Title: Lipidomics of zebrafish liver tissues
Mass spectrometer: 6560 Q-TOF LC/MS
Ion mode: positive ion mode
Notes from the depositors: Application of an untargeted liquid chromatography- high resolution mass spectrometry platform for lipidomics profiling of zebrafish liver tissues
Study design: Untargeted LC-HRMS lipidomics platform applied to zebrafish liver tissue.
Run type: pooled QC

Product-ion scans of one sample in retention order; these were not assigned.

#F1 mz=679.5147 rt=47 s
strong (>30%): 679.5125
medium (5-30%): 661.5032
weak (<5%): 209.1662 226.1911 309.2522 316.0292 359.0510 437.2246 453.3427 662.5046

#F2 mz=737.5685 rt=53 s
strong (>30%): 679.5105 737.5670
medium (5-30%): 139.0843 680.5120
weak (<5%): 679.4261 680.4126 719.5214 735.3245

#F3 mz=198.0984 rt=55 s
strong (>30%): 140.0730
medium (5-30%): 70.0467 83.0860 110.0425 112.0604 112.0759 116.9480
weak (<5%): 69.0479

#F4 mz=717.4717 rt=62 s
strong (>30%): 717.4662
medium (5-30%): 654.3495 686.9015
weak (<5%): 458.9099 614.8105

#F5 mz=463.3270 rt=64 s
strong (>30%): 463.3328
medium (5-30%): 105.0680 298.9550 330.8927 385.0900

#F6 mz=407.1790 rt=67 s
strong (>30%): 200.9700
medium (5-30%): 86.0312 103.1301 117.0051 141.9568 176.9715 179.0421 201.9689 224.0696 286.9179

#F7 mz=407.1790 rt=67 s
strong (>30%): 200.9690 407.1782
medium (5-30%): 116.9452 156.9801 172.9725 176.9673 264.8604 285.0599 345.0845
weak (<5%): 291.1301

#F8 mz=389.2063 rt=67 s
strong (>30%): 98.9749 182.9948 327.1117 389.2053
medium (5-30%): 184.0010 255.1880 267.0938 328.1135 330.7940 373.1877

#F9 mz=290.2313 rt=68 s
strong (>30%): 85.0282
medium (5-30%): 229.1434
weak (<5%): 127.1112 145.1216 147.1207

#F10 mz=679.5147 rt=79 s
strong (>30%): 679.5090
medium (5-30%): 380.2108 661.5017
weak (<5%): 261.9354 309.2563 336.2278 356.7750 453.3512 534.4396 643.4720

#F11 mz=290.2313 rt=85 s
strong (>30%): 85.0286
medium (5-30%): 229.1437
weak (<5%): 109.1020 127.1119 147.1176 229.0754 290.2298

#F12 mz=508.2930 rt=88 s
strong (>30%): 508.2875
medium (5-30%): 100.1123 150.1261 238.0771 244.0983
weak (<5%): 489.2698

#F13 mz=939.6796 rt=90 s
strong (>30%): 415.3018 434.3197
medium (5-30%): 416.3095 435.3473 452.3318 470.3450 471.3455 891.6221
weak (<5%): 435.3173 809.8179

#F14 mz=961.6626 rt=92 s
strong (>30%): 492.3218
medium (5-30%): 493.3239 887.6273 961.6530
weak (<5%): 847.3085 943.8356

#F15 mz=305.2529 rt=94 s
strong (>30%): 85.0292 305.2521
medium (5-30%): 71.0847

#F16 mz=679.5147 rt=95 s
strong (>30%): 679.5123
medium (5-30%): 209.1703 210.1459 450.9036
weak (<5%): 336.2210

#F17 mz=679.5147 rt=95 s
strong (>30%): 679.5131
medium (5-30%): 100.1103 510.0562

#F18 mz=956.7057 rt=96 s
strong (>30%): 470.3410
medium (5-30%): 416.3162 434.3201 435.0172 452.3232 453.3370 926.4039 939.6766
weak (<5%): 435.3174 862.8262

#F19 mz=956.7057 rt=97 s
strong (>30%): 470.3423 939.6750
medium (5-30%): 199.0928 434.3164 452.3290 453.3346 471.3388 487.3669 940.6771 956.7006

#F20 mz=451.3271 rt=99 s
strong (>30%): 341.2758 415.3081 416.3094
medium (5-30%): 69.0699 184.0952 209.1336 231.2049 242.2020 323.2671 370.2372

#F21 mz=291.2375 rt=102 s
strong (>30%): 85.0278 291.2356
medium (5-30%): 229.1412
weak (<5%): 127.1105 145.1231

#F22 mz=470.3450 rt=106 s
strong (>30%): 416.3102 417.3134 434.3183 435.3184
medium (5-30%): 158.0868 287.1999 340.2746 341.2755 370.3039 415.3034

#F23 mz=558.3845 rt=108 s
strong (>30%): 460.4155
medium (5-30%): 382.8773 558.3796
weak (<5%): 461.4165 476.9395

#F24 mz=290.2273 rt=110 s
strong (>30%): 85.0282 229.1435
medium (5-30%): 111.0435 255.1227

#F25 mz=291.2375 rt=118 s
strong (>30%): 85.0286 291.2365
medium (5-30%): 127.1107 229.1418
weak (<5%): 99.9813 145.1174 171.9709

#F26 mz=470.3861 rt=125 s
strong (>30%): 417.3375
medium (5-30%): 69.0723 161.1276 253.1912 381.3146 399.3262 416.3145 418.3270 434.3173
weak (<5%): 191.1065

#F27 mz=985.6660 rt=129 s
strong (>30%): 417.3380 905.7116 985.6631
medium (5-30%): 215.1791 418.3392 435.3473 887.6924 906.7163 967.6570
weak (<5%): 497.2921

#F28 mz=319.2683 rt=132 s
strong (>30%): 85.0286
medium (5-30%): 85.1003 147.1217 319.2708

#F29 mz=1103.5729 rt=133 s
strong (>30%): 1103.5760
medium (5-30%): 470.3818 491.3084 492.3136 788.4332 1005.5808 1007.1310 1023.6214 1068.5469
weak (<5%): 1007.6699

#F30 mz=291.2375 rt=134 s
strong (>30%): 85.0273 291.2359
medium (5-30%): 89.0569 123.0773 147.1209 229.1408 230.1445 249.1460
weak (<5%): 109.0999

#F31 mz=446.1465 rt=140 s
strong (>30%): 429.1136
medium (5-30%): 341.0574 385.0902 430.1182
weak (<5%): 69.0682 429.4124

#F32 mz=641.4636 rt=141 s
strong (>30%): 641.4588
medium (5-30%): 131.0678 251.0836 600.9286

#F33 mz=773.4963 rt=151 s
strong (>30%): 398.2401
medium (5-30%): 399.2423 773.4944
weak (<5%): 425.7031 576.3151 713.9428 753.7684

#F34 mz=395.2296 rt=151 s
strong (>30%): 378.2666
medium (5-30%): 113.0604 267.1142 361.1958 377.2576 395.2299
weak (<5%): 89.0577 201.1177

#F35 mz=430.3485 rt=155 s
strong (>30%): 359.2876
medium (5-30%): 99.0425 133.1013 149.1245 227.1440 245.1519 341.2767 358.2799 360.2923 377.3002

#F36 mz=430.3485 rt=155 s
strong (>30%): 358.2811 359.2874 377.2974
medium (5-30%): 341.2752 360.2908 378.3014
weak (<5%): 163.1435 177.0889 323.2666 376.2902

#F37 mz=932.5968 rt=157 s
strong (>30%): 520.2783 932.5891
medium (5-30%): 521.2812
weak (<5%): 385.3377 435.3019 520.3931 520.6407 661.2261 726.9305 869.6002

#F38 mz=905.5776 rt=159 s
strong (>30%): 493.2600
medium (5-30%): 494.2620 869.5957 905.5703
weak (<5%): 80.9454 457.2842 491.2456 870.5932 885.5601

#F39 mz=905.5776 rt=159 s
strong (>30%): 493.2595 905.5731
medium (5-30%): 494.2641 869.5978
weak (<5%): 80.9504 185.1324 253.0796 491.1862 492.2576 870.5949

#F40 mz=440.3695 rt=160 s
strong (>30%): 385.3295 386.3366 404.3472 440.3674
medium (5-30%): 133.0828 168.1365 173.1416 341.2789 342.3155 422.3581

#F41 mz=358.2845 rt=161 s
strong (>30%): 358.2831
medium (5-30%): 71.0501 151.1390 163.1418 176.1543 187.1441 218.2015 247.1677 249.1858 340.2791

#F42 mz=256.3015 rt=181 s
strong (>30%): 256.2986
medium (5-30%): 98.9758

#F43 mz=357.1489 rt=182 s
strong (>30%): 357.1482
medium (5-30%): 105.0714 123.0416 137.0971 142.0895 297.1530 345.2729
weak (<5%): 191.1793 240.2318

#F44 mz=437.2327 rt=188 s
strong (>30%): 437.2297
medium (5-30%): 89.0602 135.0788 163.1123 169.0845 188.1504 381.1704
weak (<5%): 83.0879

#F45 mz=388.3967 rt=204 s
strong (>30%): 91.0555 296.3325 388.3968
medium (5-30%): 92.0592 297.3370
weak (<5%): 139.1143 171.1436 173.0918 222.9740 239.1705

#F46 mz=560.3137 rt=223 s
strong (>30%): 104.1079
medium (5-30%): 86.0959 139.0708 501.2388 501.2968 502.2353
weak (<5%): 544.0367 560.3073

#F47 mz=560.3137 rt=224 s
strong (>30%): 104.1073 560.3126
medium (5-30%): 480.4210 501.2387

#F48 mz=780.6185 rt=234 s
strong (>30%): 727.5656
medium (5-30%): 255.2090 399.3260 709.5564 728.5671 780.6108
weak (<5%): 203.1257 253.1983 381.3182 710.5443

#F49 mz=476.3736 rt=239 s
strong (>30%): 476.3730
medium (5-30%): 203.0904 227.0465 403.1897

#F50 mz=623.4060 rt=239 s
strong (>30%): 323.1958 623.4048
medium (5-30%): 133.0845 243.1491 324.1988
weak (<5%): 323.2404 465.3130 529.2147

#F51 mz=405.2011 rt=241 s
strong (>30%): 323.1962
medium (5-30%): 87.0425 104.9948 324.2032
weak (<5%): 295.2454 323.0075

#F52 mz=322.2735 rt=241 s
strong (>30%): 322.2728
medium (5-30%): 165.0916
weak (<5%): 295.2256

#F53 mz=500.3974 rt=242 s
strong (>30%): 91.0539
medium (5-30%): 67.0564 71.0842 80.0566 85.1002 87.0423 89.0604 129.1297 219.0628 500.4039

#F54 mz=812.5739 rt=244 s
strong (>30%): 661.5571 679.5661
medium (5-30%): 123.1174 253.1953 662.5512 680.5721 697.5814
weak (<5%): 297.2591 388.3900 511.4468

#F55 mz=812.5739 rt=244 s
strong (>30%): 679.5655 732.6141
medium (5-30%): 661.5562 680.5677 697.5787 733.6158
weak (<5%): 159.1170 184.0702 243.1726 662.1819

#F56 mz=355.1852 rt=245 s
strong (>30%): 273.1797
medium (5-30%): 67.0550 81.0704 83.0861 120.9847 177.1240 295.1823 324.3279

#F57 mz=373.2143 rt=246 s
strong (>30%): 373.2105
medium (5-30%): 147.1139 163.1465
weak (<5%): 253.1075 328.3278

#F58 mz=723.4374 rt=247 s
strong (>30%): 373.2112 723.4319
medium (5-30%): 374.2149
weak (<5%): 73.0635 395.1785 438.2542 540.3682 592.2527 606.3022

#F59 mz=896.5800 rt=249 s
strong (>30%): 546.3524
medium (5-30%): 104.1075 465.2337 487.2809 547.3592 896.5855
weak (<5%): 454.4101 466.2386 488.2806 815.4553

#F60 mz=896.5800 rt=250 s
strong (>30%): 546.3544 896.5746
medium (5-30%): 104.1070 547.3585 568.3353
weak (<5%): 465.2384 487.2707 505.3094 670.8813
